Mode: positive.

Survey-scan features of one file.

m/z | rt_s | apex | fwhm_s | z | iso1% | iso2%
195.993 | 490 | 6.1e0 | 8 | - | - | -
555.137 | 491 | 1.9e1 | 14 | - | - | -
144.973 | 491 | 1.1e1 | 5 | - | - | -
266.888 | 491 | 7.1e0 | 8 | - | - | -
112.015 | 492 | 5.7e1 | 8 | - | - | -
231.045 | 492 | 2.8e1 | 8 | - | - | -
322.989 | 492 | 2.8e1 | 7 | - | - | -
127.041 | 492 | 2.5e1 | 3 | - | - | -
103.965 | 492 | 1.2e1 | 10 | - | - | -
293.877 | 492 | 9.1e0 | 8 | - | - | -
202.429 | 493 | 5.5e0 | 6 | - | - | -
140.994 | 494 | 4.8e1 | 22 | - | - | -
189.924 | 494 | 1.6e1 | 9 | - | - | -
183.922 | 494 | 1.2e1 | 7 | - | - | -
215.893 | 494 | 6.1e0 | 7 | - | - | -
109.969 | 495 | 1.7e1 | 34 | - | - | -
267.891 | 495 | 1.5e1 | 11 | - | - | -
182.962 | 496 | 3.8e1 | 87 | - | - | -
185.987 | 496 | 2.4e1 | 16 | - | - | -
126.964 | 497 | 1.8e1 | 8 | - | - | -
128.951 | 498 | 3.2e1 | 15 | - | - | -
223.988 | 498 | 1.1e1 | 4 | - | - | -
100.959 | 499 | 3.6e1 | 35 | - | - | -
125.966 | 499 | 3.5e1 | 9 | - | - | -
155.975 | 499 | 1.2e1 | 10 | - | - | -
228.197 | 501 | 2.2e1 | 12 | - | - | -
184.926 | 501 | 1.6e1 | 11 | - | - | -
297.076 | 501 | 1.4e1 | 9 | - | - | -
100.354 | 501 | 1.0e1 | 4 | - | - | -
102.008 | 501 | 9.1e0 | 6 | - | - | -
100.932 | 501 | 9.1e0 | 6 | - | - | -
149.020 | 501 | 7.1e0 | 8 | - | - | -
155.003 | 502 | 2.5e1 | 23 | - | - | -
408.984 | 502 | 1.6e1 | 19 | - | - | -
201.007 | 502 | 1.4e1 | 6 | - | - | -
335.058 | 502 | 1.1e1 | 9 | - | - | -
112.517 | 502 | 9.1e0 | 18 | - | - | -
187.925 | 503 | 4.3e1 | 36 | - | - | -
112.958 | 503 | 3.8e1 | 56 | - | - | -
108.516 | 503 | 1.8e1 | 11 | - | - | -
181.121 | 503 | 1.5e1 | 8 | - | - | -
101.933 | 503 | 5.9e0 | 9 | - | - | -
109.966 | 504 | 2.0e1 | 8 | - | - | -
301.864 | 504 | 1.1e1 | 8 | - | - | -
543.210 | 504 | 1.0e1 | 9 | - | - | -
306.888 | 505 | 1.7e1 | 5 | - | - | -
221.085 | 505 | 9.1e0 | 9 | - | - | -
276.217 | 505 | 8.9e0 | 10 | - | - | -
182.965 | 506 | 3.5e1 | 8 | 1 | 22 | -
599.250 | 506 | 3.0e1 | 7 | - | - | -
245.880 | 506 | 2.6e1 | 21 | - | - | -
260.886 | 506 | 1.7e1 | 17 | - | - | -
181.924 | 508 | 2.1e1 | 37 | - | - | -
103.961 | 508 | 1.5e1 | 22 | - | - | -
101.068 | 508 | 1.4e1 | 22 | - | - | -
183.922 | 508 | 1.0e1 | 6 | - | - | -
100.860 | 508 | 6.1e0 | 9 | - | - | -
125.964 | 509 | 3.6e1 | 11 | - | - | -
147.934 | 509 | 1.9e1 | 8 | - | - | -
391.285 | 509 | 1.2e1 | 20 | - | - | -
113.013 | 509 | 1.1e1 | 5 | - | - | -
102.094 | 509 | 7.1e0 | 23 | - | - | -
139.987 | 510 | 4.8e1 | 49 | - | - | -
234.097 | 510 | 2.2e1 | 11 | - | - | -
153.960 | 510 | 2.1e1 | 34 | - | - | -
147.958 | 510 | 1.2e1 | 8 | - | - | -
161.971 | 510 | 9.1e0 | 12 | - | - | -
179.992 | 510 | 5.1e0 | 9 | - | - | -
112.016 | 511 | 5.8e1 | 18 | - | - | -
241.887 | 511 | 3.5e1 | 6 | - | - | -
185.982 | 511 | 2.4e1 | 21 | - | - | -
236.943 | 511 | 1.1e1 | 11 | - | - | -
607.174 | 511 | 7.1e0 | 5 | - | - | -
181.926 | 512 | 1.6e1 | 10 | - | - | -
155.974 | 512 | 1.0e1 | 11 | - | - | -
179.070 | 512 | 6.1e0 | 10 | - | - | -
163.946 | 512 | 5.1e0 | 7 | - | - | -
140.996 | 513 | 5.5e1 | 6 | - | - | -
114.964 | 513 | 4.0e1 | 29 | - | - | -
135.970 | 513 | 2.3e1 | 34 | - | - | -
297.081 | 513 | 1.9e1 | 27 | - | - | -
158.006 | 513 | 1.4e1 | 5 | - | - | -
111.971 | 513 | 1.3e1 | 26 | - | - | -
165.983 | 513 | 1.3e1 | 6 | - | - | -
543.215 | 513 | 1.1e1 | 8 | - | - | -
410.984 | 513 | 1.1e1 | 11 | - | - | -
223.065 | 514 | 5.2e1 | 13 | - | - | -
189.929 | 514 | 1.7e1 | 15 | - | - | -
224.064 | 514 | 1.1e1 | 7 | - | - | -
126.968 | 515 | 2.0e1 | 20 | - | - | -
102.506 | 515 | 1.7e1 | 13 | - | - | -
535.125 | 515 | 8.1e0 | 7 | - | - | -
108.901 | 515 | 7.1e0 | 8 | - | - | -
154.967 | 516 | 4.6e1 | 46 | - | - | -
248.861 | 516 | 7.1e0 | 9 | - | - | -
183.923 | 517 | 1.7e1 | 10 | - | - | -
153.127 | 517 | 1.4e1 | 7 | - | - | -
110.974 | 517 | 1.4e1 | 7 | - | - | -
109.513 | 517 | 9.1e0 | 22 | - | - | -
241.884 | 518 | 4.3e1 | 11 | - | - | -
